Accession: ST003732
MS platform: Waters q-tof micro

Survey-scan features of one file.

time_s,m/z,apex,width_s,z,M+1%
501,884.799,1.9e3,2,-,-
501,839.737,2.8e3,2,-,-
501,884.814,1.7e3,2,-,-
501,370.360,2.8e3,1,-,-
501,867.809,2.5e3,3,-,-
501,976.778,2.1e3,4,-,-
501,563.540,1.9e3,3,-,-
501,871.719,1.7e3,2,-,-
501,239.149,1.5e3,10,-,-
501,772.695,1.4e3,2,1,79
501,814.724,2.3e3,1,-,-
501,944.873,1.7e3,3,-,-
502,860.714,2.1e3,3,1,49
502,937.837,1.9e3,5,-,-
502,851.800,2.3e3,2,-,-
502,383.368,1.6e3,2,1,34
502,995.882,1.6e3,2,-,-
502,957.770,1.4e3,3,-,-
502,843.743,6.2e3,3,1,56
502,941.781,1.7e3,1,-,-
502,882.740,1.6e3,3,-,-
502,919.831,1.4e3,1,-,-
502,936.832,3.9e3,3,-,-
502,960.810,3.6e3,2,-,-
502,859.715,3.4e3,3,-,-
502,915.779,3.2e3,3,-,-
502,856.750,1.5e3,2,1,42
502,932.755,1.4e3,4,-,-
503,968.864,1.7e3,3,-,-
503,942.846,3.5e3,7,-,-
503,911.823,2.5e3,2,-,-
503,931.749,2.1e3,2,-,-
503,855.735,1.9e3,2,-,-
503,867.784,1.9e3,3,-,-
503,934.770,2.8e3,2,-,-
503,947.798,2.0e3,6,-,-
503,938.858,1.6e3,2,-,-
504,865.818,1.8e3,2,-,-
504,953.858,2.3e3,3,-,-
504,837.801,1.4e3,2,-,-
504,917.789,4.4e3,3,-,-
504,912.831,6.6e3,6,1,67
504,953.781,4.5e3,4,1,35
504,863.825,1.6e3,3,-,-
505,971.876,9.2e3,5,1,67
505,836.805,3.4e3,3,1,51
505,908.754,2.0e3,3,-,-
505,916.836,3.0e3,3,-,-
505,997.882,1.4e3,3,-,-
505,952.781,1.0e4,4,-,-
505,891.780,4.0e3,3,1,52
505,978.795,3.3e3,4,-,-
505,914.840,2.1e3,4,-,-
505,886.819,7.2e3,3,1,55
505,959.880,3.1e3,5,-,-
505,891.830,1.4e3,2,-,-
506,961.820,4.3e3,12,1,72
506,933.761,2.3e3,2,-,-
506,977.787,4.0e3,5,-,-
506,980.892,1.4e3,3,-,-
506,957.866,1.1e4,6,-,-
506,822.787,1.9e3,2,-,-
506,979.788,1.5e3,4,-,-
506,938.846,3.6e3,4,1,54
506,902.820,1.4e3,1,-,-
507,928.765,3.5e3,3,1,30
507,960.889,2.7e3,4,-,-
507,978.780,2.2e3,2,-,-
507,958.872,6.9e3,6,-,-
507,934.874,5.5e3,3,1,37
507,997.896,1.9e3,3,-,-
507,823.795,1.5e3,2,-,-
507,605.548,2.5e3,3,-,-
508,982.879,6.4e3,6,-,-
508,886.795,3.8e3,2,-,-
508,1008.896,2.6e3,8,-,-
508,577.527,2.0e3,3,1,42
509,579.535,5.0e3,2,1,28
509,960.841,1.6e3,2,-,-
509,978.779,1.4e3,2,-,-
509,983.882,4.9e3,6,1,48
509,1003.804,1.5e3,4,-,-
509,860.793,2.0e3,3,-,-
509,834.787,1.4e3,2,-,-
509,902.743,1.9e3,1,-,-
510,927.782,2.7e3,2,-,-
510,886.811,2.0e3,1,1,68
510,722.503,1.4e3,3,-,-
510,977.787,3.3e3,4,1,81
511,855.799,1.5e3,1,-,-
511,988.842,1.4e3,8,1,41
511,1003.812,2.0e3,5,-,-
511,589.554,3.2e3,3,-,-
511,987.835,1.8e3,4,1,80
511,944.859,3.8e3,4,-,-
511,965.795,1.7e3,3,1,52
511,881.823,1.4e3,2,-,-
512,907.858,1.9e3,1,-,-
512,949.812,1.5e3,3,1,78
512,301.142,1.5e3,4,-,-
512,918.850,1.0e4,4,-,-
512,889.838,3.1e3,5,1,88
512,845.794,2.9e3,3,-,-
512,903.849,5.4e3,3,-,-
512,923.801,4.1e3,4,1,63
512,1034.911,1.5e3,1,1,69
512,939.780,3.3e3,2,1,57
512,936.815,2.9e3,2,-,-
512,722.512,2.3e3,6,-,-
512,326.379,1.6e3,8,1,23
512,590.561,1.5e3,3,1,62
513,959.876,2.0e3,5,1,68
513,859.744,3.8e3,3,-,-
513,1009.896,2.1e3,9,-,-
513,577.517,1.7e3,4,1,46
513,819.779,6.8e3,3,1,55
513,877.832,8.5e3,3,-,-
514,913.762,2.9e3,5,1,70
514,894.832,4.0e3,2,-,-
514,897.788,5.7e3,3,1,61
514,565.552,3.8e3,2,1,32
514,551.503,2.3e3,3,-,-
514,899.768,1.5e3,3,1,56
514,748.695,1.4e3,3,-,-
514,774.711,1.5e3,1,-,-
515,793.763,6.4e3,2,1,50
515,832.751,1.5e3,3,-,-
515,831.719,1.1e4,2,1,51
515,851.815,4.8e3,2,-,-
515,859.736,2.0e3,1,-,-
515,919.829,3.8e3,2,-,-
515,866.819,6.5e3,5,-,-
515,871.767,3.0e3,3,-,-
515,887.745,2.4e3,2,1,49
515,288.922,1.6e3,6,-,-
515,872.786,1.4e3,2,-,-
516,909.772,1.7e3,1,-,-
516,914.849,2.9e3,7,-,-
516,904.831,1.7e3,3,-,-
516,301.141,1.6e3,8,-,-
516,960.860,1.6e3,1,-,-
517,867.809,2.9e3,2,-,-
517,940.870,1.7e3,3,-,-
517,935.786,3.0e3,2,1,49
517,909.759,1.4e3,3,1,82
517,888.836,2.8e3,3,-,-
517,963.833,7.3e3,4,1,75
517,979.808,7.1e3,4,1,77
517,890.840,1.4e3,2,-,-
517,989.850,2.7e3,4,1,61
517,893.792,2.1e3,3,-,-
518,1005.821,3.3e3,4,-,-
519,938.824,1.0e4,3,-,-
519,919.814,2.9e3,4,-,-
519,915.854,2.8e3,5,1,36
519,999.905,2.2e3,4,-,-
519,1000.905,2.3e3,3,-,-
519,984.894,6.1e3,5,1,75
519,973.889,6.0e3,4,1,82
519,964.829,3.6e3,1,-,-
519,939.827,3.5e3,3,-,-
519,1010.908,2.4e3,3,1,98
519,1006.831,1.8e3,2,-,-
519,956.800,1.6e3,2,-,-
520,1062.936,1.4e3,3,1,78
520,1031.842,1.4e3,2,-,-
520,935.876,3.9e3,3,-,-
520,850.818,1.4e3,3,-,-
520,955.803,3.2e3,1,-,-
521,947.874,9.2e3,3,1,64
522,1036.919,1.4e3,9,1,95
522,909.861,4.3e3,3,1,20
522,921.857,6.8e3,3,1,90
522,239.153,1.6e3,2,-,-
523,973.893,1.8e3,3,1,59
523,972.905,1.8e3,2,-,-
523,1010.914,1.7e3,2,-,-
523,972.891,1.6e3,5,-,-
524,326.379,1.4e3,8,-,-
524,967.809,1.8e3,3,-,-
524,908.844,1.4e3,2,-,-
525,890.851,2.6e3,5,-,-
525,946.879,2.5e3,4,-,-
525,895.810,2.4e3,5,1,78
525,891.854,2.7e3,3,-,-
525,708.509,1.4e3,9,1,44
526,911.785,2.9e3,2,-,-
526,905.861,4.6e3,2,1,90
526,591.568,4.3e3,3,1,37
526,941.792,1.7e3,1,-,-
526,925.817,1.5e3,3,-,-
526,896.801,1.4e3,2,-,-
526,892.862,2.7e3,3,-,-
526,920.854,2.2e3,2,-,-
527,885.769,9.7e3,3,1,66
527,847.814,2.5e3,2,1,68
527,592.570,1.6e3,3,-,-
527,369.351,6.2e3,4,-,-
527,961.874,1.4e3,1,1,60
528,879.848,4.6e3,2,-,-
528,859.752,9.9e3,3,1,66
528,821.796,3.7e3,3,1,61
528,881.859,1.5e3,2,-,-
529,894.857,2.0e3,3,-,-
529,1007.841,6.0e3,4,1,68
529,1027.937,2.2e3,4,-,-
529,991.868,7.4e3,3,1,64
530,1017.877,1.5e3,5,1,70
530,983.831,3.6e3,3,-,-
530,1033.853,2.0e3,4,1,70
530,989.918,1.7e3,2,-,-
530,1028.934,1.5e3,5,1,46
530,1012.927,4.3e3,4,1,90
530,963.901,1.7e3,5,-,-
530,965.851,1.1e4,3,1,66
530,722.508,1.9e3,10,-,-
531,981.826,1.1e4,3,1,67
531,1001.923,4.1e3,3,1,73
531,1064.959,2.2e3,4,-,-
531,1117.992,1.9e3,4,-,-
531,1116.979,1.5e3,3,-,-
531,288.923,1.4e3,8,-,-
531,1038.941,1.9e3,4,1,76
531,1096.928,1.5e3,2,-,-
531,1090.975,2.8e3,4,1,96
531,956.804,2.7e3,1,1,48
531,1111.904,1.6e3,4,1,91
531,1065.961,1.8e3,4,-,-
531,326.379,1.5e3,3,-,-
532,941.841,2.0e3,2,-,-
532,955.809,7.5e3,3,1,64
532,975.906,2.7e3,4,1,71
532,939.837,7.5e3,3,1,64
534,908.865,1.1e4,2,1,56
534,950.889,1.4e3,3,-,-
534,913.820,5.5e3,2,1,57
534,929.794,4.8e3,2,1,64
535,664.459,2.3e3,6,-,-
536,326.378,1.6e3,9,-,-
536,975.914,2.4e3,3,1,45
536,974.913,2.3e3,4,-,-
536,995.840,1.5e3,3,1,75
537,301.141,1.8e3,16,-,-
537,918.885,1.4e3,5,1,71
537,897.823,2.3e3,3,1,83
538,892.869,2.2e3,4,-,-
538,913.796,2.4e3,3,1,65
538,914.792,1.5e3,3,-,-
539,948.897,3.0e3,4,1,49
539,893.870,2.2e3,4,-,-
539,922.877,1.4e3,5,-,-
539,288.924,1.6e3,3,-,-
540,1139.922,1.5e3,2,-,-
540,866.855,5.8e3,2,1,60
540,907.875,2.1e3,2,1,70
540,871.809,4.9e3,2,1,60
540,1035.872,4.1e3,6,1,67
540,887.782,3.6e3,2,1,71
540,1019.900,4.5e3,4,1,78
540,593.586,2.3e3,2,1,48
540,1014.943,1.0e4,3,1,80
540,1040.957,3.1e3,4,-,-
540,1121.018,2.3e3,2,1,44
540,195.123,1.7e3,11,-,-
541,1097.943,2.6e3,4,-,-
541,1061.884,1.5e3,6,-,-
541,1119.008,6.3e3,3,-,-
541,883.803,2.0e3,2,-,-
541,752.724,1.5e3,2,1,52
541,1092.990,5.7e3,4,1,95
541,721.506,3.8e3,46,-,-
541,1145.022,3.1e3,3,1,82
541,1113.912,1.7e3,5,1,99
542,993.882,8.9e3,3,1,77
542,1120.010,5.4e3,3,1,48
542,856.791,3.8e3,2,-,-
542,1123.957,2.3e3,4,1,98
542,1098.951,2.2e3,4,1,54
542,1113.923,2.2e3,3,1,77
542,995.914,2.2e3,2,-,-
542,1071.934,1.6e3,2,-,-
542,1030.953,2.1e3,3,-,-
542,1009.856,6.8e3,4,1,70
542,1066.974,4.3e3,3,1,72
542,1071.920,1.5e3,3,-,-
542,877.719,1.4e3,2,1,56
542,903.740,2.2e3,2,1,64
542,1139.934,2.2e3,3,1,79
542,1029.948,2.7e3,3,-,-
542,903.730,2.0e3,3,1,72
543,882.808,5.6e3,3,1,73
543,722.508,1.7e3,4,-,-
543,1020.916,1.6e3,2,-,-
544,967.867,9.2e3,4,1,56
544,1003.937,3.0e3,4,1,81
544,983.841,8.1e3,3,1,62
545,941.850,4.7e3,2,1,63
545,957.824,4.3e3,2,1,55
545,977.919,1.6e3,4,-,-
545,959.849,1.4e3,2,-,-
545,936.896,8.5e3,3,1,70
546,722.511,1.7e3,3,-,-
547,1002.942,1.8e3,3,-,-
547,967.852,1.6e3,2,1,31
548,722.517,2.1e3,2,-,-
549,1002.931,1.5e3,2,-,-
550,976.927,2.3e3,5,-,-
550,977.926,3.0e3,3,-,-
550,920.900,1.4e3,3,-,-
550,991.927,4.8e3,2,-,-
550,1174.053,1.5e3,4,-,-
550,1099.970,1.9e3,1,-,-
551,993.954,1.9e3,2,1,27
551,1167.958,1.4e3,4,-,-
551,1089.918,2.2e3,4,-,-
551,1042.975,9.3e3,4,1,81
551,1121.022,7.3e3,4,1,81
551,1147.035,5.5e3,4,1,70
551,978.934,2.7e3,4,1,67
551,1073.945,1.7e3,4,-,-
551,1173.047,1.5e3,6,-,-
551,1141.948,2.4e3,3,1,86
551,1064.906,2.1e3,4,-,-
551,894.882,1.8e3,2,1,63
551,1068.990,6.1e3,4,1,81
551,1099.957,2.6e3,3,1,60
551,1125.981,2.5e3,4,1,83
551,1151.983,2.0e3,2,1,77
552,1044.980,3.3e3,4,1,31
552,1115.935,2.3e3,3,1,70
552,1021.915,6.2e3,4,1,85
552,1037.889,4.5e3,4,-,-
552,1057.991,1.8e3,6,-,-
552,1095.005,6.4e3,3,1,85
552,1100.970,1.9e3,2,-,-
552,1039.893,1.6e3,3,-,-
552,1090.924,1.6e3,3,-,-
552,1063.904,3.3e3,4,-,-
552,1047.928,3.0e3,4,1,83
552,1019.962,1.5e3,3,-,-
553,1038.890,3.2e3,4,-,-
553,905.750,4.3e3,2,1,73
553,889.777,4.2e3,2,1,83
553,858.806,2.6e3,3,1,56
553,890.775,2.4e3,2,1,52
554,915.795,3.7e3,3,1,72
554,993.948,1.6e3,2,1,20
554,931.766,4.6e3,2,1,56
554,664.457,2.1e3,14,1,38
554,995.896,7.6e3,4,1,83
554,1011.871,6.7e3,3,1,73
555,1031.970,2.9e3,6,1,79
555,301.141,1.9e3,30,-,-
555,1022.915,1.6e3,1,-,-
556,964.927,1.2e4,2,1,66
556,985.859,4.0e3,2,1,95
556,722.510,1.9e3,8,-,-
556,966.953,1.6e3,2,-,-
556,969.883,5.3e3,2,1,59
556,1005.945,1.4e3,2,1,88
557,1030.976,2.0e3,3,-,-
557,186.222,2.1e3,10,-,-
558,1098.029,1.5e3,1,-,-
558,195.123,1.4e3,9,-,-
560,1075.972,3.6e3,2,-,-
560,1154.004,1.4e3,4,-,-
560,1004.962,1.6e3,4,1,81
560,1175.068,1.5e3,4,1,66
560,1149.054,3.4e3,4,1,85
560,1101.977,2.9e3,4,1,82
560,1144.976,2.0e3,4,-,-
560,430.913,1.5e3,13,-,-
561,1097.021,7.2e3,5,1,89
561,1075.956,5.3e3,3,1,90
561,978.944,1.6e3,3,-,-
561,1091.935,5.4e3,4,1,66
561,1127.994,2.2e3,3,1,83
561,1143.964,1.7e3,3,-,-
561,1176.074,1.7e3,2,-,-
561,1123.035,5.1e3,5,1,84
561,1117.945,3.1e3,4,1,79
562,1049.943,6.3e3,3,1,83
562,1127.987,1.5e3,2,-,-
562,326.378,1.4e3,5,-,-
562,1065.917,5.4e3,3,1,83
562,1074.014,1.5e3,3,-,-
563,1048.002,1.6e3,3,-,-
563,1112.026,1.5e3,3,-,-
563,1020.981,3.4e3,3,-,-
563,1061.005,1.4e3,1,-,-
564,1039.903,3.3e3,4,1,90
564,860.821,1.5e3,2,1,45
564,933.781,4.7e3,3,1,82
564,907.765,2.5e3,2,1,59
564,891.792,1.8e3,3,1,53
564,1018.972,1.2e4,3,1,74
564,886.836,8.6e3,3,1,63
564,1023.926,4.4e3,4,1,72
564,917.807,4.3e3,2,1,65
565,943.824,1.8e3,3,1,65
